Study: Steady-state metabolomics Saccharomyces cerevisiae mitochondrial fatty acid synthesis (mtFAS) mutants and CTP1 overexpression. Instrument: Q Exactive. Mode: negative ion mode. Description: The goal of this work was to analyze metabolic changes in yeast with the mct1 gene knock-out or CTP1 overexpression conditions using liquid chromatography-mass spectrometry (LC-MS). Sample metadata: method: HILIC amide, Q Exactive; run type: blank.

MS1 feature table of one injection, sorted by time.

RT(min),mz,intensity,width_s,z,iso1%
7.04,136.892,1.8e6,3,-,-
7.04,85.004,1.6e6,2,-,-
7.04,194.906,1.2e6,2,-,-
7.06,146.966,9.4e5,2,-,-
7.07,85.004,2.3e6,4,-,-
7.07,82.030,8.9e5,1,-,-
7.10,109.041,3.9e6,3,-,-
7.10,107.037,2.0e6,3,-,-
7.10,130.041,3.9e6,3,-,-
7.10,131.037,2.4e6,3,-,-
7.10,171.068,2.1e6,5,-,-
7.10,133.052,1.1e6,3,-,-
7.10,160.052,1.0e6,5,-,-
7.10,173.047,9.0e5,5,1,7
7.14,93.010,2.5e6,14,1,5
7.14,82.030,1.4e6,2,-,-
7.14,120.057,4.3e6,1,1,6
7.14,83.025,3.7e6,2,1,4
7.14,145.052,3.2e6,1,1,7
7.14,171.068,3.2e6,1,1,10
7.14,134.036,3.0e6,1,1,6
7.14,148.052,3.0e6,1,1,7
7.14,157.052,3.0e6,1,1,9
7.14,131.037,3.0e6,1,1,7
7.14,118.041,2.9e6,1,1,6
7.14,107.037,2.8e6,1,1,5
7.14,105.046,2.8e6,1,-,-
7.14,124.052,2.5e6,1,1,5
7.14,122.036,2.3e6,2,1,6
7.14,159.068,2.2e6,1,1,8
7.14,85.004,2.1e6,1,-,-
7.14,144.057,2.1e6,1,1,8
7.14,90.010,2.1e6,2,1,5
7.14,136.052,2.0e6,1,1,6
7.14,121.052,1.9e6,1,-,-
7.14,163.063,1.9e6,1,1,7
7.14,92.026,1.8e6,2,-,-
7.14,133.052,1.7e6,1,1,6
7.14,116.026,1.7e6,2,1,7
7.14,121.041,1.6e6,1,-,-
7.14,123.057,1.6e6,1,-,-
7.14,150.068,1.6e6,1,1,7
7.14,107.025,1.6e6,2,1,7
7.14,162.068,1.5e6,1,1,8
7.14,175.063,1.5e6,1,-,-
7.14,147.068,1.5e6,1,-,-
7.14,98.025,1.4e6,2,-,-
7.14,160.052,1.4e6,1,-,-
7.14,89.015,1.4e6,2,-,-
7.14,133.041,1.4e6,1,-,-
7.14,95.025,1.4e6,2,-,-
7.14,119.025,1.3e6,2,1,7
7.14,187.063,1.3e6,1,1,9
7.14,146.036,1.3e6,1,1,7
7.14,146.073,1.3e6,1,-,-
7.14,156.057,1.2e6,1,-,-
7.14,189.078,1.1e6,1,1,11
7.14,186.079,1.0e6,1,-,-
7.14,183.068,1.0e6,1,-,-
7.14,198.079,1.0e6,1,-,-
7.14,172.063,1.0e6,1,-,-
7.14,173.083,1.0e6,1,-,-
7.14,173.047,9.9e5,1,-,-
7.14,161.047,9.9e5,1,-,-
7.14,110.036,9.5e5,2,-,-
7.14,108.021,9.4e5,2,-,-
7.14,185.083,9.4e5,1,-,-
7.14,111.020,9.3e5,2,-,-
7.14,177.078,9.3e5,1,-,-
7.14,120.021,9.1e5,2,-,-
7.14,149.047,8.9e5,1,-,-
7.14,137.036,8.9e5,2,-,-
7.14,142.041,8.8e5,1,1,10
7.14,125.036,8.8e5,2,-,-
7.14,164.047,8.8e5,2,-,-
7.14,82.041,8.7e5,1,-,-
7.15,136.892,2.6e6,1,-,-
7.15,194.906,1.7e6,1,-,-
7.15,135.895,9.5e5,2,1,14
7.18,85.005,1.5e6,1,-,-
7.19,136.892,2.1e6,1,-,-
7.19,194.906,1.3e6,1,-,-
7.19,146.966,1.1e6,2,-,-
7.19,107.037,1.7e6,2,-,-
7.19,82.030,8.8e5,2,-,-
7.20,98.025,1.2e6,3,-,-
7.22,132.057,3.4e6,3,1,8
7.22,83.025,2.7e6,1,-,-
7.22,171.068,2.0e6,3,-,-
7.22,145.052,1.9e6,3,1,9
7.22,118.041,1.7e6,3,-,-
7.22,105.046,1.7e6,3,1,6
7.22,159.068,1.4e6,3,-,-
7.22,133.052,1.1e6,5,1,7
7.22,82.030,9.0e5,2,-,-
7.23,130.041,3.4e6,3,1,7
7.23,120.057,2.5e6,3,1,8
7.23,131.037,2.0e6,3,-,-
7.23,157.052,1.8e6,3,1,9
7.23,144.057,1.3e6,3,-,-
7.23,116.026,1.2e6,6,1,9
7.23,121.052,1.2e6,6,-,-
7.23,89.015,1.0e6,3,-,-
7.23,147.068,9.7e5,2,1,10
7.23,146.073,9.0e5,3,1,8
7.25,136.892,1.7e6,3,-,-
7.25,194.906,1.0e6,2,-,-
7.26,83.025,2.4e6,2,-,-
7.26,85.004,2.3e6,6,1,4
7.26,93.010,2.2e6,2,-,-
7.26,91.030,3.3e6,3,-,-
7.27,85.005,1.4e6,1,1,6
7.28,93.010,1.8e6,9,-,-
7.29,132.057,2.5e6,2,1,7
7.29,148.052,1.4e6,3,-,-
7.29,145.052,1.3e6,3,1,7
7.29,118.041,1.1e6,2,-,-
7.29,130.041,2.7e6,2,-,-
7.29,157.052,1.6e6,2,-,-
7.29,131.037,1.6e6,3,-,-
7.29,171.068,1.6e6,2,1,9
7.29,116.026,1.1e6,3,-,-
7.29,133.052,8.9e5,3,-,-
7.29,121.052,8.9e5,3,-,-
7.30,109.041,2.4e6,3,-,-
7.30,83.025,1.7e6,3,-,-
7.30,122.036,1.3e6,3,-,-
7.30,107.037,1.2e6,3,-,-
7.30,98.025,9.8e5,1,-,-
7.30,124.052,9.0e5,3,-,-
7.34,194.906,1.4e6,2,-,-
7.34,146.966,1.1e6,3,-,-
7.34,132.868,9.7e5,4,-,-
7.38,85.005,1.2e6,2,-,-
7.40,146.966,1.1e6,1,-,-
7.42,109.041,2.0e6,3,-,-
7.42,217.003,9.6e5,2,-,-
7.46,202.988,1.5e6,2,-,-
7.46,194.906,1.2e6,2,-,-
7.46,217.003,1.1e6,2,-,-
7.48,85.004,1.5e6,2,-,-
7.51,107.037,1.3e6,1,-,-
7.52,109.041,2.8e6,1,1,5
7.52,132.057,2.2e6,1,-,-
7.52,130.041,2.2e6,1,1,7
7.52,83.025,2.1e6,3,-,-
7.52,91.030,2.0e6,1,1,6
7.52,90.010,1.7e6,2,-,-
7.52,93.010,1.6e6,4,-,-
7.52,120.057,1.6e6,2,1,6
7.52,134.036,1.6e6,2,1,8
7.52,122.036,1.5e6,2,1,6
7.52,148.052,1.4e6,2,-,-
7.52,131.037,1.3e6,1,1,7
7.52,171.068,1.3e6,1,-,-
7.52,145.052,1.2e6,1,-,-
7.52,157.052,1.1e6,1,-,-
7.52,124.052,1.1e6,2,-,-
7.52,118.041,1.1e6,1,1,5
7.52,105.046,1.1e6,1,1,6
7.52,136.052,1.0e6,2,1,8
7.52,92.026,9.7e5,2,-,-
7.52,116.026,9.1e5,2,1,6
7.52,159.068,8.8e5,1,1,8
7.52,163.063,8.7e5,2,-,-
7.52,85.005,8.9e5,2,-,-
7.53,146.966,1.1e6,5,-,-
7.53,132.868,1.0e6,8,-,-
7.54,85.004,2.0e6,2,-,-
7.54,109.041,3.3e6,1,-,-
7.54,83.025,2.4e6,1,-,-
7.54,93.010,1.5e6,7,-,-
7.54,217.003,1.5e6,7,1,7
7.54,105.046,1.1e6,1,-,-
7.54,107.025,9.7e5,1,-,-
7.54,95.025,9.1e5,1,-,-
7.56,194.906,1.3e6,8,-,-
7.58,130.041,2.0e6,1,-,-
7.58,90.010,1.9e6,1,-,-
7.58,120.057,1.6e6,1,-,-
7.58,136.892,1.4e6,6,-,-
7.58,131.037,1.2e6,1,-,-
7.58,171.068,1.2e6,1,-,-
7.58,157.052,1.1e6,1,-,-
7.58,118.041,9.6e5,2,-,-
7.58,116.026,9.0e5,1,-,-
7.58,109.041,2.2e6,2,-,-
7.58,202.988,1.8e6,7,1,6
7.58,83.025,1.5e6,2,-,-
7.58,188.972,9.4e5,8,1,5
7.59,98.025,1.7e6,1,1,4
7.59,107.025,9.1e5,2,1,6
7.61,132.057,2.8e6,1,1,8
7.61,130.041,2.8e6,1,1,9
7.61,120.057,2.1e6,1,1,6
7.61,83.025,2.0e6,2,-,-
7.61,134.036,2.0e6,1,-,-
7.61,131.037,1.8e6,1,-,-
7.61,148.052,1.7e6,1,1,9
7.61,145.052,1.6e6,2,-,-
7.61,157.052,1.5e6,2,1,8
7.61,171.068,1.5e6,1,1,10
7.61,107.037,1.4e6,2,-,-
7.61,105.046,1.3e6,1,-,-
7.61,118.041,1.2e6,1,1,3
7.61,116.026,1.2e6,1,1,6
7.61,159.068,1.0e6,2,1,9
7.61,144.057,9.7e5,1,-,-
7.61,133.052,9.4e5,1,-,-
7.61,121.052,9.1e5,2,-,-
7.61,175.063,9.1e5,2,-,-
7.61,89.015,9.0e5,1,-,-
7.61,160.052,8.7e5,2,-,-
7.65,93.010,1.1e6,3,-,-
7.67,136.892,1.3e6,2,-,-
7.67,202.988,1.5e6,3,-,-
7.67,217.003,1.2e6,3,-,-
7.71,109.041,2.1e6,2,-,-
7.71,93.010,1.1e6,2,-,-
7.72,85.004,1.7e6,3,-,-
7.75,85.004,1.7e6,3,1,3
7.75,136.892,1.1e6,3,-,-
7.75,132.868,9.4e5,3,-,-
7.75,217.003,1.4e6,6,-,-
7.75,194.906,1.2e6,5,-,-
7.76,202.988,1.8e6,6,-,-
7.76,188.972,9.8e5,6,1,5
7.82,132.057,1.6e6,5,-,-
7.82,130.041,1.5e6,3,1,7
7.82,134.036,1.4e6,3,1,7
7.82,148.052,1.3e6,3,-,-
7.82,120.057,1.2e6,3,1,8
7.82,107.037,1.1e6,4,-,-
7.82,124.052,9.7e5,3,-,-
7.82,157.052,9.1e5,3,-,-
7.82,136.052,8.8e5,4,1,7
7.82,109.041,2.6e6,3,-,-
7.82,83.025,2.0e6,2,-,-
7.82,91.030,1.9e6,4,1,5
7.82,98.025,1.3e6,2,1,4
7.82,122.036,1.3e6,2,-,-
7.82,131.037,1.2e6,4,1,5
7.82,118.041,1.0e6,2,1,7
7.82,92.026,9.5e5,2,-,-
7.82,116.026,9.4e5,2,-,-
7.82,107.025,9.1e5,2,1,6
7.82,117.019,9.1e5,2,-,-
7.86,120.057,1.1e6,2,-,-
7.86,148.052,9.5e5,2,-,-
7.86,171.068,9.1e5,5,-,-
7.86,90.010,1.6e6,2,-,-
7.86,130.041,1.5e6,2,-,-
7.86,93.010,1.2e6,4,-,-
7.86,134.036,1.1e6,4,-,-
7.86,122.036,1.0e6,4,-,-
7.90,116.929,4.2e6,1,-,-
7.90,217.003,1.3e6,3,-,-
7.92,130.041,1.1e6,2,-,-
7.92,194.906,1.2e6,3,-,-
7.92,132.868,9.9e5,3,-,-
7.93,136.892,1.4e6,3,-,-
7.95,134.895,3.3e6,2,-,-
7.95,85.004,1.4e6,6,1,3
7.95,93.010,1.2e6,8,-,-
7.95,194.906,8.6e5,1,-,-
7.97,109.041,3.1e6,2,1,4
7.97,83.025,2.2e6,4,1,4
7.97,91.030,2.2e6,3,-,-
7.97,132.057,2.1e6,3,-,-
7.97,130.041,1.9e6,2,1,7
7.97,217.003,1.7e6,2,-,-
7.97,148.052,1.5e6,3,1,8
7.97,120.057,1.4e6,3,-,-
7.97,134.036,1.4e6,4,-,-
7.97,124.052,1.4e6,2,1,5
7.97,122.036,1.3e6,3,-,-
7.97,107.037,1.3e6,3,1,5
7.97,145.052,1.2e6,3,1,8
7.97,98.025,1.2e6,2,1,4
7.97,92.026,1.1e6,3,-,-
7.97,131.037,1.1e6,3,-,-
7.97,118.041,1.1e6,3,1,7
7.97,157.052,1.0e6,3,1,8
7.97,136.052,9.9e5,3,1,5
7.97,107.025,9.0e5,2,-,-
7.97,105.046,8.9e5,3,1,6
7.97,121.041,8.7e5,2,-,-
7.97,171.068,1.1e6,3,1,9
8.01,134.895,3.7e6,2,-,-
8.01,202.988,1.6e6,2,1,5
8.01,217.003,1.3e6,2,-,-
8.01,194.906,1.1e6,2,-,-
8.01,146.966,8.7e5,2,-,-
8.02,91.030,1.4e6,4,-,-
8.02,122.036,9.2e5,3,-,-
8.04,98.025,9.1e5,3,1,5
8.04,85.005,1.1e6,2,-,-
8.07,202.988,1.4e6,3,-,-
8.07,217.003,1.2e6,3,-,-
8.09,85.004,1.2e6,2,-,-
8.10,93.010,9.4e5,2,-,-
8.13,83.025,1.6e6,3,-,-
8.13,93.010,1.0e6,1,-,-
8.14,202.988,1.5e6,5,-,-
8.14,217.003,1.3e6,5,-,-
8.17,146.966,9.6e5,5,-,-
8.19,194.906,1.9e6,5,-,-
8.19,85.004,1.6e6,6,-,-
8.19,158.939,9.8e5,6,-,-
8.19,135.895,9.4e5,5,1,13
8.23,93.010,1.5e6,6,-,-
8.26,91.030,3.1e6,4,-,-
8.26,83.025,2.5e6,2,-,-
8.26,122.036,1.7e6,2,-,-
8.27,82.030,9.1e5,2,-,-
8.28,93.010,2.1e6,3,-,-
8.31,83.025,4.2e6,1,1,5
8.31,130.041,4.2e6,3,1,7
8.31,134.036,3.3e6,3,1,6
8.31,148.052,3.2e6,2,1,9
8.31,107.037,2.9e6,2,1,4
8.31,145.052,2.8e6,2,-,-
8.31,122.036,2.7e6,2,1,6
8.31,124.052,2.6e6,1,1,4
8.31,118.041,2.5e6,2,-,-
8.31,136.892,2.5e6,6,-,-
8.31,105.046,2.3e6,2,1,5
8.31,136.052,2.1e6,2,1,5
8.31,159.068,1.9e6,2,-,-
8.31,92.026,1.8e6,2,-,-
8.31,107.025,1.8e6,2,-,-
8.31,163.063,1.7e6,2,1,7
8.31,82.030,1.7e6,1,-,-
8.31,121.041,1.6e6,3,-,-
8.31,150.068,1.6e6,2,-,-
8.31,133.052,1.6e6,2,-,-
8.31,95.025,1.6e6,2,-,-
8.31,98.025,1.6e6,2,-,-
8.31,121.052,1.5e6,3,-,-
8.31,123.057,1.5e6,2,-,-
8.31,175.063,1.5e6,3,1,9
8.31,119.025,1.4e6,3,1,7
8.31,160.052,1.4e6,3,1,9
8.31,146.036,1.3e6,3,-,-
8.31,137.036,1.2e6,2,-,-
8.31,187.063,1.2e6,2,-,-
8.31,162.068,1.2e6,3,-,-
8.31,147.068,1.1e6,3,1,10
8.31,110.036,1.1e6,2,-,-
8.31,161.047,1.1e6,3,-,-
8.31,173.047,1.0e6,3,-,-
8.31,125.036,1.0e6,2,-,-
8.31,164.047,1.0e6,3,-,-
8.31,149.047,9.7e5,2,-,-
8.31,123.020,9.6e5,2,-,-
8.31,82.041,8.9e5,1,-,-
8.32,120.057,3.1e6,3,-,-
8.32,171.068,2.9e6,2,1,10
8.32,131.037,2.6e6,2,1,7
8.32,157.052,2.5e6,2,1,11
8.32,144.057,1.6e6,2,1,9
8.32,133.041,1.2e6,3,1,9
8.32,156.057,1.2e6,2,-,-
8.32,89.015,1.2e6,3,-,-
8.32,198.079,1.2e6,2,1,8
8.32,146.073,1.1e6,2,-,-
8.32,183.068,1.1e6,2,-,-
8.32,186.079,1.1e6,2,-,-
8.32,142.041,1.0e6,2,-,-
8.32,185.083,9.7e5,2,-,-
8.32,189.078,9.4e5,2,-,-
8.32,172.063,8.8e5,2,-,-
8.32,210.079,8.8e5,2,-,-
8.32,173.083,8.7e5,2,1,11
8.33,194.906,1.4e6,2,-,-
8.34,98.025,1.1e6,2,-,-
8.35,120.057,3.0e6,4,-,-
8.35,93.010,2.9e6,11,-,-
8.35,90.010,2.9e6,3,-,-
8.35,131.037,2.6e6,3,1,8
8.35,171.068,2.4e6,4,-,-
8.35,157.052,2.3e6,3,-,-
8.35,116.026,1.7e6,3,1,9
8.35,159.068,1.6e6,4,-,-
8.35,144.057,1.5e6,3,-,-
8.35,89.015,1.4e6,3,-,-
8.35,120.021,1.2e6,3,-,-
8.35,156.057,9.8e5,3,-,-
8.35,142.041,8.7e5,3,1,12
8.37,194.906,1.8e6,2,-,-
8.40,179.035,3.0e6,3,1,9
8.40,135.046,1.2e6,3,-,-
8.44,83.025,2.4e6,2,-,-
8.48,120.057,3.5e6,1,1,6
8.48,145.052,3.0e6,1,1,6
8.48,148.052,2.7e6,4,-,-
8.48,118.041,2.6e6,1,1,8
8.48,107.037,2.6e6,2,-,-
8.48,105.046,2.6e6,1,1,8
8.48,171.068,2.6e6,1,1,9
